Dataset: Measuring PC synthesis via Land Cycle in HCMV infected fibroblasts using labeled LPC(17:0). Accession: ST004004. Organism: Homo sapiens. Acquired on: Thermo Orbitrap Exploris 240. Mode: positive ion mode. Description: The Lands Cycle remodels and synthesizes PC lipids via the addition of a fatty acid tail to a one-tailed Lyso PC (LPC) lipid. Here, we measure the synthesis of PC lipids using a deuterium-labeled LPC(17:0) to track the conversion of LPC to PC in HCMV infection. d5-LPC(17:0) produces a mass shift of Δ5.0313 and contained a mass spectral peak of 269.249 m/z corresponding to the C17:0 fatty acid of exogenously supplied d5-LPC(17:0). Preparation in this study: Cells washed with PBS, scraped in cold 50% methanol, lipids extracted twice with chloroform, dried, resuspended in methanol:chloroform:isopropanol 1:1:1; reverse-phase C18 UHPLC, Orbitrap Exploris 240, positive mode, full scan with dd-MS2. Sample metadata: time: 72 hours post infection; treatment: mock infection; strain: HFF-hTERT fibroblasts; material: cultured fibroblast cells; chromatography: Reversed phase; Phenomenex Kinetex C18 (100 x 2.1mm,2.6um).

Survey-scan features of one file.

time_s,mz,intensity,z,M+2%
525,809.672,6.0e4,1,-
525,892.760,5.5e4,-,-
525,836.668,4.4e4,-,-
525,279.093,4.3e4,-,-
526,806.604,7.6e4,1,-
526,919.686,7.2e4,-,-
526,885.710,5.1e4,-,-
526,549.524,4.9e4,-,-
527,851.698,3.5e5,1,-
527,830.666,1.3e5,-,-
527,589.516,8.3e4,-,-
527,873.710,6.9e4,-,-
527,922.660,6.8e4,-,-
527,835.666,6.7e4,-,-
527,548.504,5.7e4,-,-
527,850.668,4.6e4,-,-
527,668.655,4.4e4,-,-
527,749.750,4.4e4,-,-
527,399.366,3.9e4,-,-
528,868.679,2.5e5,-,-
528,696.650,1.3e5,1,-
528,734.666,9.0e4,-,-
528,880.678,8.7e4,-,-
528,676.588,8.6e4,1,-
528,735.669,7.5e4,-,-
528,759.705,7.3e4,-,-
528,567.535,6.1e4,-,-
528,760.682,6.0e4,-,-
528,652.533,5.8e4,-,-
528,920.689,4.7e4,-,-
528,688.588,4.6e4,-,-
528,789.655,4.5e4,-,-
528,899.653,4.3e4,-,-
528,596.566,2.7e5,1,-
528,650.572,1.5e5,1,-
528,610.613,1.3e5,1,-
528,332.321,1.2e5,-,-
528,701.681,9.3e4,1,-
528,706.613,8.1e4,1,-
528,668.619,7.7e4,-,-
528,790.656,6.7e4,1,-
528,669.622,5.8e4,-,-
528,973.658,5.8e4,-,-
528,647.501,5.6e4,-,-
528,609.545,5.3e4,-,-
528,673.651,4.8e4,-,-
528,550.628,4.4e4,-,-
529,591.535,3.2e5,1,14
529,344.321,1.1e5,-,-
529,754.671,7.1e4,-,-
529,522.524,5.4e4,-,-
529,836.696,3.7e5,-,-
529,814.714,3.7e5,-,-
529,660.631,8.6e4,-,-
529,824.614,5.6e4,-,-
529,643.621,4.6e4,-,-
530,863.697,1.7e5,1,-
530,661.633,6.1e4,-,-
530,915.834,4.4e4,-,-
531,931.685,4.7e4,-,-
531,967.640,4.3e4,-,-
531,380.353,4.1e4,-,-
531,857.682,1.1e5,-,-
532,658.610,3.5e5,1,-
532,737.750,2.4e5,1,-
532,800.734,1.9e5,1,-
532,681.602,1.3e5,-,-
532,682.610,9.7e4,1,-
532,763.749,9.0e4,1,-
532,618.619,9.0e4,1,-
532,749.728,8.2e4,-,-
532,324.363,4.9e4,-,-
533,723.734,4.7e5,1,12
533,721.596,4.0e5,1,10
533,716.640,2.7e5,1,-
533,862.713,1.5e5,-,-
533,772.620,1.5e5,-,-
533,840.729,9.8e4,-,-
533,664.623,7.8e4,-,-
533,709.718,7.6e4,-,-
533,850.630,5.5e4,-,-
533,848.696,2.1e5,1,-
533,828.649,1.9e5,-,-
533,856.679,1.8e5,-,-
533,826.713,1.6e5,-,-
533,794.604,6.3e4,-,-
533,781.576,6.0e4,-,-
533,223.064,5.8e4,-,-
533,685.436,5.4e4,-,-
533,732.629,4.5e4,-,-
533,806.652,4.0e4,-,-
534,669.578,1.5e5,-,-
534,653.592,1.1e5,-,-
534,210.121,4.2e4,-,-
535,663.495,1.9e5,1,-
535,715.509,1.4e5,1,-
535,577.517,1.2e5,1,-
535,625.540,1.1e5,1,-
535,555.534,7.6e4,-,-
535,724.645,7.4e4,-,-
